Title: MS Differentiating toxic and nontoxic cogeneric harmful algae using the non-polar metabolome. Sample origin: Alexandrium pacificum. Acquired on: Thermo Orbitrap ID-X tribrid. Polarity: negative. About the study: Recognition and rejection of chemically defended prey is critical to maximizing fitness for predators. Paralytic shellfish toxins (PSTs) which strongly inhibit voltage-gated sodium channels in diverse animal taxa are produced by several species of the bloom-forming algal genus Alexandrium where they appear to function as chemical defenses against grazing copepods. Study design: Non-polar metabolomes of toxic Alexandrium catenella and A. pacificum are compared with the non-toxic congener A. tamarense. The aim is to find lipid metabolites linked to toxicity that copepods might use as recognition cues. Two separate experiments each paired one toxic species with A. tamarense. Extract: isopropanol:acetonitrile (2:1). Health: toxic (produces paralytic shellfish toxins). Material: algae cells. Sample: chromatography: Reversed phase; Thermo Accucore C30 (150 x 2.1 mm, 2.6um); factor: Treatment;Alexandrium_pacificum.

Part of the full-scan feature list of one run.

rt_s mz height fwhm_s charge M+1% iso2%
221 231.932 1.6e5 7 - - -
221 807.672 1.5e5 7 - - -
221 705.604 1.5e5 8 - - -
221 383.353 1.4e5 4 - - -
221 786.529 1.4e5 4 - - -
221 637.468 1.3e5 4 - - -
221 777.661 1.3e5 10 - - -
221 1259.702 1.3e5 6 1 61 -
221 595.494 1.3e5 8 - - -
221 647.453 4.1e5 7 - - -
221 636.565 3.9e5 11 - - -
221 702.503 3.6e5 15 - - -
221 293.176 3.1e5 9 - - -
221 693.604 3.0e5 8 - - -
221 607.530 2.8e5 9 1 39 -
221 621.521 2.3e5 8 1 43 53
221 1068.486 2.2e5 4 1 94 48
221 523.511 2.0e5 11 1 38 -
221 817.514 1.9e5 4 1 39 -
221 173.435 1.9e5 11 - - -
221 661.577 1.8e5 8 1 48 -
221 719.620 1.8e5 6 - - -
221 523.474 1.8e5 11 - - -
221 721.599 1.6e5 11 1 58 -
221 649.614 1.6e5 8 - - -
221 691.458 1.5e5 3 - - -
221 795.526 1.4e5 3 - - -
221 897.589 1.4e5 4 1 67 -
221 581.551 1.3e5 11 - - -
221 709.599 1.3e5 10 1 56 -
221 749.557 1.2e5 6 - - -
222 958.611 7.4e5 6 1 56 18
222 983.596 6.0e5 4 1 53 17
222 1361.919 3.7e5 3 1 88 55
222 1093.302 3.7e5 4 1 53 -
222 727.516 3.7e5 12 - - -
222 621.546 3.1e5 11 1 52 -
222 455.422 2.8e5 4 1 28 -
222 521.459 2.8e5 8 1 37 -
222 679.588 2.4e5 10 - - -
222 159.975 2.3e5 7 - - -
222 720.448 2.2e5 4 1 58 -
222 651.557 2.0e5 11 1 64 -
222 173.436 2.0e5 9 - - -
222 749.630 1.8e5 5 - - -
222 549.454 1.5e5 5 - - -
222 733.635 1.2e5 8 - - -
222 758.498 7.5e5 4 1 43 -
222 579.535 5.1e5 8 1 42 -
222 847.569 5.0e5 4 1 54 -
222 411.221 4.3e5 4 - - -
222 845.542 3.1e5 4 1 44 -
222 345.104 1.8e5 11 - - -
222 653.500 1.8e5 8 1 44 -
222 513.465 1.7e5 6 - - -
222 664.516 1.6e5 6 - - -
222 796.513 1.5e5 6 - - -
222 865.515 1.3e5 4 - - -
222 647.598 1.2e5 8 - - -
223 686.500 8.0e5 4 1 55 -
223 746.469 6.7e5 4 - - -
223 686.476 4.4e5 4 1 38 -
223 746.506 4.0e5 4 1 44 -
223 481.427 3.3e5 9 1 35 -
223 579.499 2.3e5 9 1 49 -
223 610.549 2.0e5 10 - - -
223 311.296 1.9e5 4 - - -
223 665.572 1.9e5 12 - - -
223 677.572 1.8e5 7 - - -
223 707.619 1.8e5 10 - - -
223 539.469 1.6e5 9 - - -
223 691.588 1.6e5 11 - - -
223 693.495 1.6e5 8 1 64 -
223 616.461 1.6e5 5 - - -
223 757.503 1.5e5 5 - - -
223 968.684 1.5e5 6 1 68 -
223 969.756 1.4e5 4 - - -
223 765.625 1.3e5 9 - - -
223 751.646 1.1e5 11 - - -
223 737.630 1.1e5 11 - - -
223 819.522 6.3e5 5 1 37 19
223 819.574 4.5e5 5 - - -
223 299.099 3.7e5 10 - - -
223 1239.652 3.6e5 4 1 70 31
223 695.631 3.1e5 4 1 44 -
223 695.525 2.2e5 5 1 62 -
223 593.515 1.5e5 11 - - -
223 1279.812 1.5e5 2 - - -
223 715.479 1.4e5 4 - - -
223 419.032 1.3e5 10 - - -
223 721.635 1.3e5 9 - - -
223 351.008 1.1e5 8 - - -
224 842.579 4.7e5 7 1 42 -
224 451.416 2.4e5 7 1 31 -
224 902.637 2.0e5 11 1 49 -
224 608.246 1.9e5 4 - - -
224 509.459 1.7e5 9 1 51 -
224 707.466 1.6e5 3 - - -
224 833.554 1.3e5 4 - - -
224 677.609 1.3e5 11 - - -
224 1161.636 1.2e5 3 - - -
224 1125.655 1.1e5 4 - - -
225 793.511 7.1e5 6 1 48 40
225 715.500 3.8e5 4 1 43 -
225 816.519 1.4e5 4 - - -
225 507.443 2.9e5 5 1 40 -
225 1139.621 1.6e5 3 1 67 -
225 694.607 1.5e5 11 - - -
226 789.516 5.1e5 4 1 53 19
226 635.453 4.4e5 4 1 61 -
226 693.471 3.1e5 4 1 37 -
226 647.537 2.4e5 5 1 54 -
226 649.516 1.6e5 5 1 39 -
226 623.562 1.6e5 10 - - -
226 495.443 1.5e5 11 - - -
226 819.527 7.2e5 3 - - -
226 521.495 5.3e5 7 1 39 -
226 688.516 5.2e5 4 1 57 -
226 439.416 3.6e5 11 1 32 -
226 748.498 3.6e5 3 1 46 -
226 709.526 3.3e5 6 1 48 -
226 776.545 2.0e5 4 1 52 -
226 794.488 1.9e5 2 1 41 -
226 815.532 1.7e5 4 1 35 -
226 670.482 1.7e5 3 - - -
226 1027.583 1.5e5 2 - - -
226 663.593 1.5e5 11 1 47 -
226 763.609 1.1e5 11 - - -
227 698.468 5.9e5 2 - - -
227 649.468 5.6e5 3 1 47 -
227 655.458 4.7e5 3 1 59 -
227 453.432 2.3e5 3 - - -
227 707.510 2.3e5 2 1 25 -
227 634.505 2.3e5 3 1 36 -
227 607.567 2.2e5 3 - - -
227 859.667 2.0e5 3 - - -
227 707.487 1.9e5 3 - - -
227 875.562 1.7e5 2 - - -
227 647.433 1.4e5 2 - - -
227 906.632 1.3e5 2 - - -
227 535.474 1.2e5 11 - - -
227 650.581 1.2e5 11 - - -
227 637.577 1.1e5 9 - - -
227 879.595 7.9e5 7 1 50 15
227 779.499 2.7e5 4 1 42 -
227 765.516 2.5e5 4 1 35 -
228 1456.059 2.6e5 3 1 32 -
228 810.584 1.8e5 10 - - -
228 1455.055 1.7e5 3 - - -
228 912.582 7.0e5 10 1 64 -
228 802.561 1.8e5 10 1 42 -
228 1897.245 1.6e5 3 1 86 49
230 834.567 5.8e5 6 1 54 43
230 784.573 2.0e5 4 1 54 -
231 1607.172 4.8e5 7 - - -
231 820.514 1.6e5 6 - - -
231 1519.089 2.2e5 4 1 103 57
231 716.487 2.0e5 5 - - -
231 1544.161 1.8e5 4 1 78 52
231 784.561 1.5e5 5 1 51 -
231 837.652 1.1e5 6 - - -
232 746.506 4.4e5 2 - - -
232 785.567 1.9e5 4 1 39 -
232 1608.175 4.2e5 8 1 62 32
232 914.589 1.5e5 9 - - -
233 846.529 3.3e5 5 1 58 -
233 730.503 2.0e5 4 1 47 -
233 899.605 1.1e5 3 1 60 -
233 1365.950 7.2e5 3 1 90 46
233 776.517 2.3e5 4 1 53 -
233 551.469 1.8e5 4 1 45 -
233 675.532 1.2e5 4 - - -
234 870.610 4.6e5 5 1 61 22
234 727.516 2.1e5 3 1 57 -
234 857.651 1.8e5 3 1 59 -
234 586.482 1.7e5 3 - - -
234 521.495 1.6e5 6 - - -
234 859.667 1.3e5 16 - - -
234 717.474 1.2e5 3 1 53 -
234 653.458 1.1e5 3 - - -
234 551.506 3.6e5 4 1 44 -
234 972.627 3.3e5 4 1 53 22
234 481.427 2.7e5 5 1 48 -
234 649.577 2.4e5 20 1 51 -
234 738.532 2.0e5 3 - - -
234 679.588 1.7e5 12 - - -
234 875.562 1.7e5 4 - - -
234 439.416 1.7e5 6 - - -
234 735.615 1.4e5 11 - - -
234 653.511 1.3e5 3 - - -
234 453.432 1.2e5 6 - - -
234 451.416 1.1e5 4 - - -
234 591.535 1.1e5 12 - - -
235 649.468 5.2e5 4 1 34 -
235 635.562 4.6e5 9 1 35 -
235 700.477 3.5e5 3 1 43 -
235 521.459 3.1e5 4 1 36 -
235 623.562 2.9e5 12 1 55 -
235 772.558 2.3e5 4 1 42 -
235 621.546 2.2e5 9 1 52 -
235 585.328 2.1e5 5 - - -
235 819.451 2.1e5 4 1 70 -
235 825.532 2.0e5 3 1 51 -
235 695.445 1.9e5 4 1 50 34
235 1393.944 1.6e5 2 1 67 -
235 523.474 1.4e5 5 - - -
235 707.619 1.3e5 11 - - -
235 577.520 1.2e5 4 - - -
235 537.018 1.2e5 13 - - -
235 817.468 1.1e5 2 - - -
235 665.572 1.1e5 3 - - -
236 586.484 5.1e5 3 1 46 -
236 609.546 1.3e5 5 1 45 -
236 736.493 1.1e5 4 - - -
236 1276.938 1.6e5 3 - - -
236 605.551 1.5e5 6 1 57 -
236 691.588 1.2e5 11 - - -
236 677.572 1.1e5 12 - - -
237 1013.514 4.7e5 4 1 78 26
237 862.626 3.2e5 4 1 55 -
237 622.460 2.6e5 4 1 33 37
237 638.500 2.5e5 4 1 38 -
237 684.449 2.2e5 5 1 40 -
237 807.519 2.2e5 4 1 49 -
237 469.402 1.8e5 3 - - -
237 871.558 1.4e5 5 1 77 -
237 1123.664 1.1e5 3 - - -
237 1433.002 3.0e5 3 1 80 38
237 669.450 2.7e5 11 - - -
237 674.476 2.0e5 6 - - -
237 1632.072 2.0e5 3 1 101 63
237 1203.954 1.9e5 3 1 94 -
238 996.658 2.7e5 5 - - -
238 1129.914 1.3e5 2 1 59 -
238 861.683 1.3e5 9 1 53 -
238 1040.901 7.0e5 3 1 61 -
238 883.519 5.4e5 5 1 66 13
238 772.513 4.6e5 6 1 51 -
238 745.541 2.9e5 4 1 58 -
238 997.661 2.8e5 4 1 25 -
238 750.552 1.5e5 2 - - -
238 967.508 1.2e5 6 1 71 -
239 836.573 2.8e5 6 - - -
239 1239.971 2.3e5 3 1 87 -
239 710.465 1.6e5 5 - - -
239 1170.938 1.5e5 3 1 98 -
239 635.536 1.2e5 6 - - -
239 1066.917 4.2e5 4 1 73 33
239 705.531 3.7e5 8 1 48 -
239 771.518 3.6e5 4 1 23 66
239 651.484 2.5e5 4 1 40 -
239 565.520 2.1e5 11 1 41 -
239 807.793 1.9e5 3 - - -
239 864.546 1.9e5 5 1 53 -
239 632.438 1.7e5 4 - - -
239 1107.318 1.6e5 4 1 48 -
239 786.529 1.6e5 6 1 51 -
239 597.452 1.3e5 6 - - -
239 537.490 1.3e5 26 - - -
239 681.604 1.1e5 10 - - -
240 883.848 2.8e5 4 1 68 33
240 712.492 2.6e5 4 1 53 -
240 383.353 2.6e5 4 1 29 -
240 501.396 2.5e5 4 1 42 -
240 486.428 2.2e5 4 1 35 -
240 537.426 2.1e5 4 - - -
240 1105.914 1.8e5 4 1 65 -
241 909.579 7.1e5 4 1 43 15
241 835.569 6.5e5 6 - - -
241 1054.917 5.5e5 4 1 64 24
241 790.561 2.5e5 4 1 40 -
241 1173.714 2.4e5 4 1 55 -
241 693.604 1.8e5 24 1 70 -
241 700.492 1.6e5 5 - - -
241 698.466 1.4e5 3 - - -
241 573.417 1.3e5 5 - - -
241 837.576 1.3e5 3 - - -
241 697.526 1.2e5 8 - - -
241 607.530 1.2e5 18 - - -
241 841.547 6.1e5 4 1 53 14
241 725.481 5.8e5 4 1 43 13
241 715.500 2.6e5 4 1 42 -
241 825.540 2.2e5 4 1 49 -
241 159.975 2.1e5 4 - - -
241 803.545 1.9e5 3 - - -
241 681.473 1.8e5 3 - - -
241 709.599 1.2e5 7 - - -
242 655.515 5.6e5 5 1 54 -
242 668.493 4.7e5 3 - - -
242 699.465 4.3e5 5 1 58 -
242 648.453 3.8e5 4 1 29 -
242 679.526 3.3e5 9 1 37 -
242 638.581 2.0e5 7 - - -
242 1079.955 1.7e5 4 1 50 -
242 553.483 1.3e5 13 - - -
242 1080.933 8.0e5 3 1 77 25
242 771.527 7.8e5 4 1 52 24
242 1025.254 5.8e5 4 1 98 56
242 816.576 4.9e5 4 1 58 19
242 705.542 3.9e5 7 1 59 19
242 465.432 2.0e5 9 - - -
242 724.482 1.7e5 5 - - -
242 496.446 1.2e5 5 - - -
242 549.454 1.2e5 3 - - -
243 889.578 1.3e5 4 - - -
243 551.542 1.1e5 25 - - -
244 1451.017 2.3e5 4 1 97 50
244 1684.113 1.8e5 3 1 94 -
244 561.419 1.5e5 5 - - -
244 1616.113 1.2e5 2 - - -
244 1610.018 2.1e5 4 1 87 -
244 798.573 1.6e5 4 - - -
245 1593.112 2.1e5 5 1 125 75
245 815.495 1.6e5 5 - - -
246 675.484 6.1e5 11 1 41 -
246 797.516 3.4e5 5 1 26 -
246 521.459 2.5e5 4 1 31 -
246 1155.930 2.3e5 4 1 101 40
246 173.436 1.7e5 11 - - -
246 661.468 1.3e5 5 - - -
246 653.500 2.8e5 6 1 48 -
246 1015.530 2.1e5 3 - - -
246 760.521 1.9e5 3 1 28 -
247 495.454 5.4e5 4 1 44 -
247 745.526 4.4e5 7 1 52 16
247 1531.087 1.6e5 3 1 88 46
247 893.440 1.1e5 6 - - -
247 714.532 6.8e5 4 1 46 -
247 873.537 4.4e5 4 1 49 19
247 723.662 1.8e5 6 - - -
247 1213.903 1.7e5 3 1 65 -
247 516.428 1.7e5 4 1 54 -
247 971.503 1.6e5 3 - - -
247 929.490 1.3e5 7 - - -
248 721.461 3.2e5 5 1 49 40
248 827.547 2.0e5 4 1 48 -
248 551.470 1.7e5 4 - - -
248 553.428 1.6e5 6 1 55 -
248 231.932 1.5e5 16 - - -
248 869.558 1.5e5 4 1 58 -
248 1614.053 1.1e5 2 1 56 -
248 586.484 3.5e5 3 1 42 -
248 760.522 2.1e5 3 - - -
248 168.836 1.7e5 4 - - -
248 172.830 1.5e5 5 - - -
248 1445.975 1.5e5 3 1 78 -
248 271.171 1.2e5 4 - - -
249 170.833 2.6e5 4 - - -
249 1571.055 2.2e5 4 1 96 81
249 752.500 1.4e5 3 - - -
249 887.518 2.5e5 4 1 54 -
249 702.531 2.3e5 4 1 46 -
249 622.460 1.8e5 4 1 52 -
249 817.657 1.4e5 5 - - -
249 1598.074 1.4e5 3 1 55 104
249 599.433 1.3e5 6 - - -
249 777.535 1.2e5 3 - - -
249 664.596 1.2e5 9 - - -
250 812.509 2.3e5 3 1 51 -
250 845.467 2.2e5 6 1 62 -
250 776.532 1.3e5 4 - - -
251 858.610 4.0e5 4 1 57 -
251 890.525 3.8e5 4 1 51 -
251 760.522 2.0e5 3 - - -
251 936.515 1.2e5 3 1 77 -
251 765.483 4.9e5 3 1 43 -
251 813.480 3.2e5 3 1 45 -
251 811.464 2.9e5 3 - - -
251 1003.564 2.8e5 3 - - -
251 975.533 2.7e5 3 1 69 -
251 762.508 1.8e5 6 1 38 -
251 841.511 1.6e5 3 - - -
251 839.495 1.2e5 3 - - -
252 788.524 2.5e5 5 1 52 -
252 861.560 1.5e5 6 1 51 -
253 838.569 3.4e5 4 - - -
253 847.558 2.5e5 5 1 62 -
253 663.480 1.3e5 3 - - -
253 810.574 7.3e5 5 1 57 14
253 816.576 3.7e5 4 1 42 -
253 299.099 3.6e5 20 - - -
253 758.519 3.0e5 3 - - -
253 870.593 2.7e5 4 1 51 -
253 797.558 2.4e5 6 1 51 -
253 804.509 2.3e5 3 1 35 -
253 673.449 1.8e5 4 - - -
253 662.476 1.6e5 5 - - -
253 748.513 1.3e5 4 - - -
253 758.579 1.3e5 7 - - -
253 680.502 1.3e5 3 - - -
253 700.464 1.2e5 5 - - -
254 610.460 5.3e5 4 1 44 37
254 580.539 4.3e5 12 - - -
254 637.577 4.2e5 19 - - -
254 734.467 3.8e5 5 1 42 -
254 535.474 3.4e5 6 1 33 -
254 663.593 2.1e5 33 - - -
254 667.526 1.8e5 4 1 39 -
254 649.468 1.3e5 3 - - -
254 724.573 1.3e5 5 - - -
